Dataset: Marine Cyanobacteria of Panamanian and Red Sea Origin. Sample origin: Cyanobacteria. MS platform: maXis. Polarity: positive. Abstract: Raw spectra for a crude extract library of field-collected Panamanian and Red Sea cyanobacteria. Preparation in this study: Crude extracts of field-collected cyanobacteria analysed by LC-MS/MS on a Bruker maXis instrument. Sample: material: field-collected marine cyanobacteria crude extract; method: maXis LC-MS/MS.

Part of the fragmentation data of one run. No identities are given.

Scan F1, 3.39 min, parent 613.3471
strong (>30%): 135.1111 241.0793 304.9185 313.9865 413.2538 538.7827 595.5732

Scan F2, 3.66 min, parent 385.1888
strong (>30%): 205.1316
medium (5-30%): 178.1199 183.1494 206.1344
weak (<5%): 169.0503 184.1560 196.0791 223.1482 314.2144 344.8993 383.2003

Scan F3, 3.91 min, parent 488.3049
strong (>30%): 488.2985
medium (5-30%): 227.1408 263.1243 265.8281 337.2563 360.6877 412.2846 413.2676 414.2744 429.2456 431.2946 470.2935 485.7946 486.2448
weak (<5%): 175.0269 294.2169 328.0028 398.7597

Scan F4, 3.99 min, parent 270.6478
strong (>30%): 105.0709 121.0974 137.0564 149.1323 159.0916 159.1146 186.0540 197.0801 215.1201 219.2173 236.0889 237.2256 244.1246 253.1400 262.1386 265.7505 269.1335

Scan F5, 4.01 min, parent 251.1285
strong (>30%): 251.1248
medium (5-30%): 105.0678 121.0270 123.0844 137.0574 144.9825 170.0979 173.1295 209.1197 217.1226 222.1235 233.1566 248.1354 249.1042 249.1436
weak (<5%): 179.1102 233.1175

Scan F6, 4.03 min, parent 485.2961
strong (>30%): 227.1424 319.2400 337.2545 412.2832 413.2680 448.3073 466.3141 467.3177 470.2805 485.2913
medium (5-30%): 209.1345 255.1748 266.1782 338.2483 430.2946 449.2993 476.2861 483.2194

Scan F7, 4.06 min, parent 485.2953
strong (>30%): 227.1388 319.2463 337.2560 338.2529 412.2831 413.2650 430.2959 448.3047 466.3124 467.3177 470.2873 485.2908
medium (5-30%): 137.0971 241.1894 293.2253 309.1342 431.2996 483.3378

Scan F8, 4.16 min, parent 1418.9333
strong (>30%): 488.2982 489.3001 953.6075 954.6116
medium (5-30%): 430.2964 431.2996 466.3156 467.3202 490.3036 931.6284 955.6105 969.5695 970.5691
weak (<5%): 412.2841 448.3080 449.3052 932.6293 1418.9240

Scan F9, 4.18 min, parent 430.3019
strong (>30%): 337.2506 412.2856 413.2895
medium (5-30%): 105.0700 158.0797 171.1132 175.1471 183.1154 185.1316 197.1323 199.1480 209.1317 211.1427 227.1479 293.2292 319.2406 338.2565 414.2897

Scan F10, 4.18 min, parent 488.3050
strong (>30%): 488.2987
medium (5-30%): 412.2834 430.2957
weak (<5%): 227.1433 337.2503 413.2716 414.2805 431.2982 432.2952 466.3152 467.2932 470.2884 471.2871 476.2810 485.2882 485.7877 486.2498 486.2897

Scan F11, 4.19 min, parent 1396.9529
strong (>30%): 412.2844 430.2961 448.3048 466.3161 467.3186 931.6260 932.6268
medium (5-30%): 337.2549 413.2895 431.3000 432.2954 449.3084 450.3141 468.3221 933.6291
weak (<5%): 414.2883 934.6411 935.6251

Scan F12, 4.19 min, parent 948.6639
strong (>30%): 488.2994
medium (5-30%): 337.2544 412.2850 413.2880 430.2964 431.2982 448.3069 466.3164 489.3027 504.2617 931.6248 932.6227
weak (<5%): 483.3401 505.2668 522.2708 717.9456 718.4459 933.6287

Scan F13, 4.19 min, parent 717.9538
strong (>30%): 412.2841 466.3175 504.2641 505.2664 717.9468
medium (5-30%): 319.2416 337.2535 413.2894 430.2936 431.2975 448.3030 449.3102 467.3181 485.7968 486.7967 488.3008 506.2669 522.2785

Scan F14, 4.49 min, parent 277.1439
strong (>30%): 181.0913 207.1015 209.0817 210.0917 211.0986 223.0997 234.1270 237.1164 252.1388 275.1556 277.1421
medium (5-30%): 166.0674 172.0758 180.0818 184.0683 194.1075 197.0186 235.1361

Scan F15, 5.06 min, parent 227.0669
strong (>30%): 227.0638
medium (5-30%): 124.0229 134.0578 150.0222 194.0822

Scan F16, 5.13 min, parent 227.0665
strong (>30%): 227.0630
medium (5-30%): 109.0077 124.0203 149.0170 194.0823
weak (<5%): 118.0527 123.0121 135.0162 135.1184 150.0219 151.0801 151.1192 151.1468 184.1113 191.0597 195.0881 196.1011 200.0480

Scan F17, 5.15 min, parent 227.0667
strong (>30%): 227.0641
medium (5-30%): 109.0096 124.0214 149.0166 150.0247 194.0845
weak (<5%): 92.0535 104.0480 106.0652 118.0517 121.0295 126.0181 127.0202 166.1316 199.0394 202.0699 216.0814 219.0999

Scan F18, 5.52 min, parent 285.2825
strong (>30%): 117.0703 131.0854 173.1324 175.1470
medium (5-30%): 91.0536 109.0965 130.0675 133.1005 145.0987 169.1002 174.0707 184.1674 251.0872 283.1228 285.2802

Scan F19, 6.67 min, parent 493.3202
strong (>30%): 493.3145
medium (5-30%): 133.0868 142.0618 155.0741 171.0585 192.8785 263.2042 309.2997 323.1803 453.0116
weak (<5%): 381.1979

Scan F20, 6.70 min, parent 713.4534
strong (>30%): 713.4445
medium (5-30%): 356.2021 361.2421
weak (<5%): 327.1356 378.1815 413.2686 463.2455 678.4101

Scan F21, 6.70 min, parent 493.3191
strong (>30%): 493.3132
medium (5-30%): 171.0583 244.8706 291.0871 407.1797
weak (<5%): 419.1724 431.1238

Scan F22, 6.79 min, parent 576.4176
strong (>30%): 559.3856 576.4105
medium (5-30%): 121.0619 147.0804 165.0933 233.1895 257.9691 277.2109 359.2117 366.2750 378.1847 380.2122 447.2535 560.3912
weak (<5%): 133.0858

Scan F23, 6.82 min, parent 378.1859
strong (>30%): 378.1814
weak (<5%): 107.0855 214.0743 245.0678 283.2079 292.0108 342.0978 376.1707 376.2492 376.6678

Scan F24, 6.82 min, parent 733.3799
strong (>30%): 378.1813 380.1789
medium (5-30%): 379.1842 381.1818
weak (<5%): 377.2660 378.0924 381.0891 383.2011 419.1452

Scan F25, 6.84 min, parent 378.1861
strong (>30%): 378.1819
weak (<5%): 214.0832 219.0968 233.0831 239.0765 335.1738 357.1850 357.6917 359.1979 375.6656 376.1716

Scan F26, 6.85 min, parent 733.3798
strong (>30%): 378.1819
medium (5-30%): 379.1849 380.1788 381.1841
weak (<5%): 325.9966 377.2289 377.2824

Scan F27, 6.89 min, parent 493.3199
strong (>30%): 493.3144
weak (<5%): 142.0574 155.0675 169.0872 186.0839 199.0972 200.1022 230.1103 244.1274 259.1131 287.1506 297.8992 381.1885 394.2021 421.2216 433.1983 445.2752 484.9073

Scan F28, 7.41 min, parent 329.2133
strong (>30%): 147.0448 154.0674 155.1004 159.1193 161.1351 186.9994 272.2187 327.2312 327.2859
medium (5-30%): 179.0665 327.1942

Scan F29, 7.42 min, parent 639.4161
strong (>30%): 639.4078
medium (5-30%): 301.1416 327.2330 329.2112 330.2089 332.1758 334.1878 335.1155 337.2314 363.2099 375.1857 569.5436 611.3077

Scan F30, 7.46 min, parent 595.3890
strong (>30%): 207.1003 291.1158 509.2666

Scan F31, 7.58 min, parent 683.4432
strong (>30%): 683.4332
medium (5-30%): 267.1008 331.2382 437.0687 576.6178 633.2007 679.5032
weak (<5%): 663.4522 680.3986

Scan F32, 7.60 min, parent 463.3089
strong (>30%): 463.3034
medium (5-30%): 156.0769
weak (<5%): 142.0606 333.9329 377.1951 406.1968 427.2003

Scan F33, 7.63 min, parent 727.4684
strong (>30%): 199.1234 412.2197 413.2647 487.1476 593.1246 611.2056

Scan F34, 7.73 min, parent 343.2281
strong (>30%): 137.0610 277.1801
medium (5-30%): 111.0436 135.1179 138.0619 147.1183 149.0987 183.0658 249.1841 250.1884 278.1844 279.1862 295.1949 309.2068
weak (<5%): 137.0957 139.0784 151.0804 231.1723

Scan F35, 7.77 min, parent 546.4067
strong (>30%): 403.2330 529.3746 530.3776
medium (5-30%): 93.0668 121.0635 165.0938 209.1102 222.1284 233.0738 247.2070 291.2309 292.2213 335.2578 373.7440 442.3147 458.1133 465.2389 531.3817

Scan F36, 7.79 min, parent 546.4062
strong (>30%): 247.2091 248.2076 403.2317 529.3740 546.3990
medium (5-30%): 121.0583 122.0687 133.0866 147.0798 159.1170 177.1164 183.0962 186.0920 229.2048 291.2373 335.2573 424.2747 530.3747

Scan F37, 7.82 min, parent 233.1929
strong (>30%): 217.1610 233.1907
medium (5-30%): 91.0543 105.0669 119.0852 121.0676 122.1079 123.1178 128.0599 133.0592 161.0954 161.1339 173.1114 174.0955 183.1007 201.1289 203.1396 218.1700

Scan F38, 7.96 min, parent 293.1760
strong (>30%): 293.1719
medium (5-30%): 93.0672 99.0470 121.1013 147.0798 148.1160 150.1381 171.1183 173.1313 175.1564 181.0439 189.1253 235.1735 245.0998 291.1654 291.2337

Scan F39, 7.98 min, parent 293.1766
strong (>30%): 293.1730
medium (5-30%): 133.1000 291.2297
weak (<5%): 99.0412 105.0659 107.0864 121.1001 123.1124 131.0843 131.1026 149.0968 157.1019 161.0381 175.1100 189.1229 203.0320 215.1814 259.2023

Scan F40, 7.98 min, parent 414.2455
strong (>30%): 414.2408
medium (5-30%): 169.0586 356.8795 382.3479 396.2263 412.2436

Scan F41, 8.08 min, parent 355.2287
strong (>30%): 355.2253
medium (5-30%): 106.0856 137.0590 152.0130 183.1167 189.1643 251.1611 277.2034 340.3686 353.2163 353.2804

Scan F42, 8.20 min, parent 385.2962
strong (>30%): 385.2932
medium (5-30%): 243.1627 340.1556
weak (<5%): 315.1658

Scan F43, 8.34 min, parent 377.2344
strong (>30%): 377.2320
medium (5-30%): 281.2072 289.1561 309.1676 315.1685 334.1750 337.1644 375.2455
weak (<5%): 105.0732 149.1308 155.1072 271.1536 277.1129 309.2160 316.1671

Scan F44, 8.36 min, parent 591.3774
strong (>30%): 315.1618
medium (5-30%): 267.1269 299.1823 316.1665 333.1758 444.3499 589.4989
weak (<5%): 297.1752 311.2646 318.1684 319.1586 323.1974 332.1422 333.2485 334.1760 349.1744 419.7967

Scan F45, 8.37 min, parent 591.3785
strong (>30%): 315.1638
medium (5-30%): 97.9713 251.0619 290.2144 291.1931 293.1695 299.1891 316.1641 316.2120 317.1691 329.2025 333.1073 333.1720 333.2247 334.1784 351.1878 589.3139 591.3814

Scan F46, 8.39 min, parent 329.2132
strong (>30%): 329.2092
medium (5-30%): 82.9629 91.0517 105.0762 119.0870 131.0829 133.0993 136.1233 187.8217 204.0309 219.2054 220.2187 237.2233 240.2735 269.2277 279.0320 311.2661 327.2296

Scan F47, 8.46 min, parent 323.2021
strong (>30%): 323.1988
medium (5-30%): 305.2495 321.1699 321.2388

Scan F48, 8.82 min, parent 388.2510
strong (>30%): 388.2471
medium (5-30%): 149.0242 341.1737
weak (<5%): 134.0943 137.0578 148.1096 149.0949 166.1217 167.1060 176.1067 177.1106 194.1147 195.1211 199.1555 276.1179 328.2186 363.8949 386.7018

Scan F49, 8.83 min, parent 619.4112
strong (>30%): 341.1777
medium (5-30%): 281.1506 301.1947 318.1809 319.2351 325.2189 335.1959 337.2271 342.1797 343.1732 344.2010 359.1901

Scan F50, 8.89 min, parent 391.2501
strong (>30%): 149.0243 391.2486
medium (5-30%): 107.0837 202.1171 234.1880 251.1538 252.0876 267.1685 276.1169 279.1900 285.1689 295.2192 296.2198 303.1836 353.3087 388.2432 389.2107 389.2545

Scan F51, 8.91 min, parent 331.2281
strong (>30%): 331.2244
medium (5-30%): 105.0686 120.0883 128.9936 131.0792 133.1040 169.0989 175.1483 177.0749 203.0463 241.2729 263.2342 264.2495 283.2047 285.1713 317.1767 329.2037 329.2339

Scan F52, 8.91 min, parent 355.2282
strong (>30%): 355.2235
medium (5-30%): 127.0965 131.0823 135.0822 177.1270 213.0834 267.1611 295.2250 317.1825 333.1453 335.1849 353.1727 353.3041
weak (<5%): 271.2500

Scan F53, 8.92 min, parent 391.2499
strong (>30%): 391.2441
medium (5-30%): 149.0223 262.1729 263.1820 295.2657 388.2376 389.2534
weak (<5%): 150.0210 167.0325 173.1390 267.1636 295.2319 303.1879 389.3105

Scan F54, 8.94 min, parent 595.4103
strong (>30%): 317.1791 335.1884
medium (5-30%): 192.1115 223.1128 301.2039 302.2091 318.1815 319.2202 326.1996 336.1819 353.1962 361.2211 378.2489 575.3824 593.3957
weak (<5%): 319.1597 321.2541 384.2495

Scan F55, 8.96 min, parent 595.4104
strong (>30%): 317.1788 335.1899
medium (5-30%): 145.0163 159.1192 226.0662 260.2900 277.1329 298.2136 301.2028 303.1969 313.2733 317.1216 318.1841 336.1947 339.1711 341.1624 353.3026
weak (<5%): 593.3901

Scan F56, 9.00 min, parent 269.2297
strong (>30%): 229.2163
medium (5-30%): 109.1017 119.0852 137.1331 159.1166 211.1451 211.2049 212.2074 230.2181 247.2245 267.1206
weak (<5%): 103.0748 128.0646 156.0908 177.1648 185.1315 215.1776 248.2348

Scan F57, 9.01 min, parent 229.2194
strong (>30%): 229.2172
medium (5-30%): 97.1025 103.0744 109.1037 131.1056 139.1127 143.1377 145.1204 149.1347 159.1412 161.0974 179.0653 191.1757 196.1293 200.9689 209.1919 219.1970
weak (<5%): 91.0607

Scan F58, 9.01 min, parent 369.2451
strong (>30%): 309.2202
medium (5-30%): 107.0841 133.1038 147.1170 171.1177 227.1862 269.2274 303.1479 310.2206 311.2259 323.1497 326.1629 326.2207 344.1695 369.2396
weak (<5%): 161.1316 287.1307 305.1404

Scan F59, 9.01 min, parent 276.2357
strong (>30%): 276.2337
medium (5-30%): 94.0641
weak (<5%): 95.0842 107.0877 133.0983 135.1178 149.0946 149.1371 151.1497 163.1135 181.1214 181.1579 195.1419 201.1644 205.1556 209.1484 243.2052 261.2218

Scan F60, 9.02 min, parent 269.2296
strong (>30%): 229.2167
medium (5-30%): 97.0993 111.1172 135.1184 145.0998 149.1293 157.0986 163.1460 211.2059 212.2062 230.2177 231.2026 247.2260
weak (<5%): 109.1026 119.0870 131.1054 140.1224 248.2317
